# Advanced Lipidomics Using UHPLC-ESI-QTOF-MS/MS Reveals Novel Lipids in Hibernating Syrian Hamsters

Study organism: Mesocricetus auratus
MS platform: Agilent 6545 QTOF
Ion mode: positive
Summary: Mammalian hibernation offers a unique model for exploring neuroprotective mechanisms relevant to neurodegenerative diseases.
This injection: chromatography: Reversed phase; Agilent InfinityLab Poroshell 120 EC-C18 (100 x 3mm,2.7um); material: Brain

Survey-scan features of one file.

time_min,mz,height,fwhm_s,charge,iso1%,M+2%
12.54,830.696,8.1e2,5,1,65,-
12.54,753.547,7.3e2,4,-,-,-
12.54,327.381,4.8e2,27,-,-,-
12.55,732.617,1.7e3,4,1,44,18
12.55,351.002,4.9e2,15,-,-,-
12.55,568.566,4.0e2,6,-,-,-
12.55,830.700,7.2e2,8,-,-,-
12.55,856.709,7.2e2,14,1,51,-
12.55,853.742,6.0e2,14,-,-,-
12.55,230.248,5.9e2,21,-,-,-
12.55,157.140,5.2e2,70,-,-,-
12.55,760.581,4.6e2,7,-,-,-
12.55,213.045,4.5e2,22,-,-,-
12.55,739.635,4.0e2,3,-,-,-
12.55,804.684,3.9e2,3,1,71,-
12.58,984.799,8.3e2,3,1,73,-
12.58,312.363,4.4e2,8,-,-,-
12.58,1010.816,4.3e2,3,1,82,-
12.58,1068.868,3.9e2,3,-,-,-
12.58,1202.334,1.4e3,3,1,117,-
12.58,1042.847,9.0e2,3,1,60,-
12.59,323.162,3.8e2,5,-,-,-
12.60,866.764,7.2e2,24,-,-,-
12.60,100.112,4.9e2,42,-,-,-
12.60,463.316,3.9e2,16,-,-,-
12.60,881.564,3.7e2,9,-,-,-
12.62,737.554,1.3e3,3,1,44,-
12.62,855.704,7.8e2,13,-,-,-
12.62,800.715,5.9e2,4,1,67,-
12.62,159.000,5.9e2,11,-,-,-
12.62,710.711,8.4e2,4,-,-,-
12.62,178.133,4.5e2,10,-,-,-
12.62,653.647,3.8e2,3,-,-,-
12.63,867.767,6.2e2,22,-,-,-
12.63,639.632,4.0e2,4,-,-,-
12.63,447.347,3.8e2,14,-,-,-
12.64,327.202,5.1e2,50,-,-,-
12.64,244.954,3.9e2,8,-,-,-
12.64,723.639,6.3e2,4,1,62,-
12.64,711.716,6.2e2,3,-,-,-
12.64,685.626,4.7e2,7,-,-,-
12.64,327.001,4.5e2,4,-,-,-
12.65,696.685,5.8e2,5,-,-,-
12.65,1183.393,5.8e2,5,-,-,-
12.65,143.125,4.6e2,13,-,-,-
12.65,1184.393,7.0e2,5,1,94,70
12.65,1142.366,4.5e2,3,1,102,-
12.65,853.751,4.3e2,11,-,-,-
12.65,435.265,4.1e2,22,-,-,-
12.66,596.595,4.9e2,11,-,-,-
12.66,722.712,4.6e2,4,-,-,-
12.66,639.607,3.9e2,5,-,-,-
12.66,754.738,6.7e2,5,1,67,-
12.66,647.559,4.5e2,4,-,-,-
12.66,370.992,4.2e2,6,-,-,-
12.66,384.363,4.1e2,5,-,-,-
12.66,285.335,3.8e2,5,-,-,-
12.67,985.767,4.6e2,16,1,71,-
12.67,684.624,4.4e2,5,-,-,-
12.67,814.672,4.2e2,3,-,-,-
12.67,395.356,3.8e2,13,-,-,-
12.67,107.966,4.1e2,6,-,-,-
12.69,683.630,7.5e2,5,-,-,-
12.69,991.935,4.0e2,7,-,-,-
12.69,601.473,3.8e2,18,-,-,-
12.70,131.162,4.6e2,60,-,-,-
12.70,699.659,4.2e2,4,-,-,-
12.70,401.347,4.1e2,15,-,-,-
12.71,480.989,5.2e2,36,-,-,-
12.71,1276.352,1.2e3,4,1,106,-
12.71,968.804,1.0e3,4,1,54,-
12.71,1026.858,7.6e2,3,1,64,-
12.72,865.761,1.2e3,22,-,-,-
12.72,994.820,7.7e2,4,1,73,-
12.73,1052.871,6.1e2,4,1,70,-
12.73,990.785,4.4e2,2,-,-,-
12.74,880.779,8.2e2,22,1,67,-
12.74,869.719,9.9e2,12,-,-,-
12.74,479.405,4.7e2,53,-,-,-
12.74,541.450,4.3e2,41,-,-,-
12.75,242.284,4.1e2,5,-,-,-
12.75,377.329,5.6e2,35,-,-,-
12.75,702.535,5.6e2,47,-,-,-
12.75,388.317,5.3e2,32,-,-,-
12.75,717.580,4.3e2,3,-,-,-
12.75,881.564,3.8e2,18,-,-,-
12.76,1013.798,7.3e2,10,1,74,-
12.76,741.653,4.8e2,7,1,51,-
12.77,795.628,9.8e2,4,-,-,-
12.77,128.126,6.7e2,10,-,-,-
12.77,1258.412,5.7e2,4,1,115,-
12.77,696.650,5.4e2,17,-,-,-
12.77,702.605,4.2e2,4,-,-,-
12.77,812.654,1.8e3,3,1,64,22
12.77,817.610,9.0e2,3,1,62,-
12.77,870.723,6.3e2,17,-,-,-
12.77,697.650,5.0e2,5,-,-,-
12.77,684.613,4.6e2,6,-,-,-
12.77,833.585,4.4e2,3,-,-,-
12.77,118.123,4.3e2,10,-,-,-
12.78,879.775,1.3e3,24,-,-,-
12.78,150.112,4.7e2,2,-,-,-
12.78,838.739,4.1e2,2,-,-,-
12.78,796.632,6.1e2,2,-,-,-
12.78,1257.411,5.9e2,5,-,-,-
12.78,165.965,4.8e2,21,-,-,-
12.78,1218.387,4.7e2,4,-,-,-
12.79,578.986,4.1e2,17,-,-,-
12.81,724.727,5.5e2,3,-,-,-
12.81,721.623,1.0e3,3,1,55,-
12.81,178.134,4.5e2,11,-,-,-
12.82,607.603,4.9e2,17,-,-,-
12.82,710.707,4.2e2,8,-,-,-
12.82,685.617,3.9e2,6,-,-,-
12.83,950.769,1.1e3,4,1,79,-
12.83,151.096,7.1e2,8,-,-,-
12.83,610.609,5.3e2,8,-,-,-
12.83,158.154,3.9e2,6,-,-,-
12.84,401.348,4.4e2,7,-,-,-
12.84,445.381,3.9e2,13,-,-,-
12.84,392.287,3.7e2,3,-,-,-
12.84,753.671,9.5e2,8,1,61,-
12.84,712.645,7.2e2,9,1,56,-
12.84,737.549,4.2e2,6,-,-,-
12.84,389.396,4.2e2,3,-,-,-
12.85,1351.370,1.2e3,4,1,98,66
12.85,432.280,1.2e3,258,-,-,-
12.85,1350.369,7.9e2,4,-,-,-
12.85,435.379,6.5e2,42,-,-,-
12.87,725.654,8.6e2,6,-,-,-
12.87,779.689,4.7e2,18,-,-,-
12.87,670.988,4.2e2,8,-,-,-
12.87,624.620,3.9e2,6,-,-,-
12.87,951.756,1.5e3,3,1,63,30
12.87,383.330,7.6e2,5,-,-,-
12.87,893.792,7.2e2,21,-,-,-
12.87,230.248,5.1e2,10,-,-,-
12.87,285.335,4.7e2,14,-,-,-
12.88,861.676,6.9e2,9,1,57,-
12.88,739.660,4.0e2,8,-,-,-
12.88,780.690,3.8e2,2,-,-,-
12.88,881.783,4.1e2,9,-,-,-
12.88,843.711,3.8e2,10,-,-,-
12.89,655.634,5.6e2,3,-,-,-
12.89,838.750,4.2e2,12,-,-,-
12.90,395.356,4.2e2,4,-,-,-
12.90,666.658,1.1e3,21,-,-,-
12.90,198.993,5.3e2,49,-,-,-
12.90,1332.431,5.2e2,3,1,96,81
12.90,165.965,4.2e2,21,-,-,-
12.90,1331.430,3.9e2,3,-,-,-
12.92,234.185,4.8e2,6,-,-,-
12.92,842.708,4.5e2,12,-,-,-
12.93,805.702,9.1e2,6,1,51,-
12.94,453.398,5.6e2,22,-,-,-
12.95,590.464,4.8e2,22,-,-,-
12.95,226.990,4.1e2,2,-,-,-
12.96,962.910,5.5e2,6,-,-,-
12.96,327.001,4.4e2,4,-,-,-
12.96,831.717,6.8e2,8,1,55,-
12.96,1022.853,4.4e2,4,-,-,-
12.96,667.652,4.2e2,22,-,-,-
12.96,615.486,4.0e2,6,-,-,-
12.97,680.676,6.8e2,18,-,-,-
12.97,767.689,5.7e2,22,-,-,-
12.97,419.315,3.9e2,14,-,-,-
12.97,724.644,7.0e2,4,-,-,-
12.97,672.525,5.2e2,16,-,-,-
12.97,480.988,4.5e2,11,-,-,-
12.97,963.912,4.4e2,8,-,-,-
12.97,140.143,3.9e2,8,-,-,-
12.98,782.770,7.2e2,5,1,50,-
12.98,670.632,3.8e2,6,-,-,-
12.99,711.660,7.6e2,5,1,62,-
12.99,738.744,6.9e2,6,1,65,-
12.99,894.795,4.9e2,21,-,-,-
12.99,675.591,3.9e2,4,-,-,-
12.99,395.356,3.9e2,2,-,-,-
12.99,723.640,9.7e2,5,-,-,-
12.99,1424.388,7.0e2,4,1,134,-
12.99,996.835,5.3e2,3,-,-,-
12.99,724.719,4.9e2,6,1,69,-
12.99,128.125,4.3e2,4,-,-,-
12.99,1429.386,4.2e2,3,-,-,-
12.99,605.455,3.9e2,13,-,-,-
13.00,898.753,1.2e3,11,-,-,-
13.00,312.363,4.3e2,5,-,-,-
13.00,285.029,4.0e2,4,-,-,-
13.00,169.135,4.0e2,2,-,-,-
13.00,746.699,3.8e2,4,-,-,-
13.01,143.125,4.8e2,19,-,-,-
13.01,725.654,6.6e2,4,-,-,-
13.01,367.336,4.8e2,3,-,-,-
13.01,644.995,4.0e2,18,-,-,-
13.01,603.533,3.8e2,4,-,-,-
13.01,242.006,3.8e2,12,-,-,-
13.03,857.729,6.1e2,9,-,-,-
13.03,876.861,5.7e2,4,-,-,-
13.03,216.959,5.2e2,36,-,-,-
13.03,908.810,5.1e2,26,-,-,-
13.03,150.113,4.1e2,3,-,-,-
13.03,401.347,3.8e2,2,-,-,-
13.04,860.818,4.3e2,4,-,-,-
13.04,856.724,4.6e2,14,-,-,-
13.04,537.394,4.6e2,16,-,-,-
13.05,100.076,6.6e2,66,-,-,-
13.05,244.954,4.5e2,2,-,-,-
13.05,624.625,5.0e2,18,-,-,-
13.06,897.750,1.8e3,12,-,-,-
13.06,899.756,4.8e2,15,-,-,-
13.06,1041.828,4.6e2,9,-,-,-
13.06,660.989,4.4e2,9,-,-,-
13.06,608.384,4.2e2,5,-,-,-
13.07,333.335,7.7e2,2,-,-,-
13.07,267.016,4.2e2,2,-,-,-
13.08,907.807,7.0e2,18,-,-,-
13.08,325.228,5.0e2,8,-,-,-
13.08,421.363,4.4e2,4,-,-,-
13.08,696.654,4.2e2,25,-,-,-
13.08,131.162,5.6e2,7,-,-,-
13.08,759.653,3.8e2,5,-,-,-
13.09,819.718,8.7e2,11,1,75,-
13.09,881.564,4.4e2,9,-,-,-
13.09,778.692,4.1e2,10,-,-,-
13.10,585.478,4.4e2,6,-,-,-
13.10,541.451,4.3e2,18,-,-,-
13.10,681.652,3.9e2,8,-,-,-
13.11,100.112,5.4e2,35,-,-,-
13.11,157.140,4.8e2,15,-,-,-
13.11,924.016,3.7e2,5,-,-,-
13.13,213.045,5.8e2,34,-,-,-
13.13,845.733,6.5e2,11,1,59,-
13.14,1499.408,5.6e2,4,1,109,-
13.14,311.007,4.6e2,11,-,-,-
13.14,989.810,3.8e2,6,-,-,-
13.14,752.758,4.5e2,7,-,-,-
13.14,294.206,4.5e2,3,-,-,-
13.14,327.381,4.3e2,7,-,-,-
13.16,1540.435,1.7e3,4,1,136,-
13.16,1539.434,1.1e3,4,-,-,-
13.16,128.126,6.5e2,14,-,-,-
13.16,350.327,4.4e2,12,-,-,-
13.17,267.017,4.5e2,9,-,-,-
13.17,238.092,4.1e2,8,-,-,-
13.17,796.785,3.8e2,3,-,-,-
13.17,399.023,3.7e2,5,-,-,-
13.17,679.671,9.9e2,18,-,-,-
13.17,741.679,7.9e2,6,-,-,-
13.17,871.744,6.6e2,10,-,-,-
13.17,377.331,5.1e2,24,-,-,-
13.17,572.452,4.6e2,32,-,-,-
13.17,745.632,4.2e2,5,-,-,-
13.18,781.703,1.6e3,6,1,61,-
13.18,740.676,9.8e2,7,-,-,-
13.19,1112.904,4.2e2,3,-,-,-
13.19,285.335,4.0e2,19,-,-,-
13.19,226.988,4.4e2,4,-,-,-
13.20,591.025,3.9e2,4,-,-,-
13.20,771.647,4.7e2,3,-,-,-
13.20,447.347,3.9e2,29,-,-,-
13.20,764.760,3.9e2,4,-,-,-
13.21,419.315,3.7e2,6,-,-,-
13.21,129.109,4.1e2,3,-,-,-
13.21,537.394,4.1e2,16,-,-,-
13.23,766.692,6.4e2,7,-,-,-
13.23,198.994,6.3e2,11,-,-,-
13.23,118.123,3.8e2,4,-,-,-
13.23,807.719,1.5e3,7,1,53,-
13.23,870.740,6.5e2,12,-,-,-
13.23,178.134,5.0e2,2,-,-,-
13.23,453.398,4.7e2,42,-,-,-
13.23,421.361,4.4e2,18,-,-,-
13.24,142.141,5.5e2,7,-,-,-
13.24,230.248,4.3e2,17,-,-,-
13.24,172.115,5.8e2,10,-,-,-
13.24,875.695,4.5e2,11,1,81,-
13.25,877.846,8.0e2,6,-,-,-
13.25,891.669,4.8e2,8,-,-,-
13.25,1086.889,3.8e2,5,-,-,-
13.26,131.163,4.4e2,6,-,-,-
13.26,476.307,9.9e2,167,-,-,-
13.26,792.709,9.5e2,8,1,66,-
13.26,878.848,4.8e2,5,-,-,-
13.26,392.289,4.1e2,2,-,-,-
13.26,395.358,3.8e2,4,-,-,-
13.27,688.521,4.7e2,34,-,-,-
13.27,797.664,4.4e2,8,-,-,-
13.28,479.406,4.0e2,7,-,-,-
13.28,385.178,5.0e2,31,-,-,-
13.28,244.955,4.4e2,6,-,-,-
13.29,951.758,4.7e2,3,1,70,-
13.29,210.197,4.4e2,3,-,-,-
13.29,197.081,6.3e2,3,-,-,-
13.29,522.598,3.7e2,6,-,-,-
13.30,693.687,1.4e3,18,-,-,-
13.30,433.285,4.4e2,4,-,-,-
13.30,110.084,4.2e2,5,-,-,-
13.30,294.206,4.1e2,5,-,-,-
13.31,860.753,9.1e2,9,-,-,-
13.32,1614.455,1.3e3,4,1,127,94
13.32,937.796,7.7e2,7,1,71,-
13.32,1613.455,7.3e2,3,-,-,-
13.32,884.754,4.9e2,14,-,-,-
13.32,285.335,4.3e2,21,-,-,-
13.32,1575.427,4.2e2,2,1,83,-
13.32,732.550,4.1e2,4,-,-,-
13.32,623.617,3.8e2,14,-,-,-
13.32,925.780,1.6e3,15,1,62,21
13.32,433.004,4.5e2,41,-,-,-
13.32,143.126,4.4e2,4,-,-,-
13.32,452.995,4.1e2,7,-,-,-
13.33,694.691,7.1e2,19,-,-,-
13.34,859.750,1.5e3,9,-,-,-
13.34,243.978,4.2e2,6,-,-,-
13.34,157.140,6.0e2,12,-,-,-
13.34,767.778,5.9e2,4,-,-,-
13.34,607.019,4.6e2,7,-,-,-
13.34,935.839,4.0e2,16,-,-,-
13.35,766.776,7.2e2,6,-,-,-
13.35,363.311,3.9e2,5,-,-,-
13.36,862.832,7.4e2,3,1,54,-
13.36,759.649,4.8e2,17,-,-,-
13.36,775.620,4.0e2,6,-,-,-
13.36,752.753,3.9e2,5,-,-,-
13.37,795.719,1.7e3,12,1,48,21
13.37,128.125,4.7e2,3,-,-,-
13.37,140.143,4.3e2,14,-,-,-
13.37,185.169,4.3e2,5,-,-,-
13.37,739.691,8.8e2,5,1,53,-
13.37,818.723,5.6e2,6,-,-,-
13.37,810.801,4.9e2,8,-,-,-
13.37,889.852,4.2e2,4,-,-,-
13.38,754.692,9.4e2,12,1,63,-
13.38,541.452,4.0e2,11,-,-,-
13.38,226.989,4.2e2,3,-,-,-
13.38,327.382,4.1e2,9,-,-,-
13.38,389.397,4.0e2,12,-,-,-
13.39,888.849,7.2e2,5,-,-,-
13.39,904.891,6.7e2,6,-,-,-
13.39,768.985,4.6e2,8,-,-,-
13.40,377.330,6.0e2,9,-,-,-
13.40,142.141,5.4e2,4,-,-,-
13.41,339.002,6.4e2,11,-,-,-
13.42,885.763,5.0e2,15,1,61,-
13.42,905.894,4.3e2,8,-,-,-
13.42,445.381,4.1e2,24,-,-,-
13.42,1005.952,3.7e2,16,-,-,-
13.42,707.702,6.6e2,16,-,-,-
13.42,107.967,5.3e2,5,-,-,-
13.42,479.404,4.1e2,11,-,-,-
13.43,822.738,9.2e2,11,-,-,-
13.43,780.707,8.0e2,10,-,-,-
13.43,395.356,4.2e2,17,-,-,-
13.43,242.284,3.7e2,10,-,-,-
13.45,327.002,4.5e2,22,-,-,-
13.45,991.827,4.8e2,10,1,82,-
13.46,903.726,4.0e2,8,-,-,-
13.46,709.683,3.8e2,4,-,-,-
13.46,806.722,8.7e2,11,-,-,-
13.46,811.678,5.3e2,10,-,-,-
13.46,128.126,4.8e2,4,-,-,-
13.46,152.106,4.2e2,3,-,-,-
13.47,392.288,3.9e2,13,-,-,-
13.47,370.991,5.3e2,45,-,-,-
13.47,213.045,5.2e2,28,-,-,-
13.47,463.317,4.9e2,40,-,-,-
13.47,827.651,4.1e2,7,-,-,-
13.48,940.800,1.6e3,12,-,-,-
13.48,873.765,9.4e2,12,-,-,-
13.48,230.248,4.0e2,5,-,-,-
13.49,898.770,5.8e2,10,-,-,-
13.49,350.326,4.3e2,22,-,-,-
13.50,449.394,5.0e2,16,-,-,-
13.50,533.443,3.7e2,4,-,-,-
13.50,919.700,4.0e2,8,1,70,-
13.51,1687.470,5.9e2,5,1,142,-
13.51,601.473,4.7e2,33,-,-,-
13.51,615.486,4.6e2,35,-,-,-
13.51,172.115,4.3e2,24,-,-,-
13.52,941.807,6.0e2,19,-,-,-
13.52,708.709,4.2e2,17,-,-,-
13.52,741.653,6.1e2,8,-,-,-
13.52,238.092,5.1e2,5,-,-,-
13.53,244.955,3.9e2,2,-,-,-
13.53,607.017,4.1e2,9,-,-,-
13.53,178.134,3.9e2,6,-,-,-
13.54,672.525,3.8e2,3,-,-,-
13.55,585.477,3.7e2,11,-,-,-
13.55,725.655,7.3e2,4,1,54,-
13.55,874.769,6.0e2,12,-,-,-
13.56,811.740,7.9e2,9,-,-,-
13.56,389.396,3.9e2,6,-,-,-
13.56,773.661,8.4e2,10,1,70,-
13.56,709.682,4.2e2,5,-,-,-
13.56,234.185,4.1e2,14,-,-,-
13.56,605.453,3.9e2,7,-,-,-
13.57,780.791,3.9e2,7,-,-,-
13.57,140.143,3.7e2,6,-,-,-
13.57,143.126,4.8e2,6,-,-,-
13.57,216.959,4.6e2,18,-,-,-
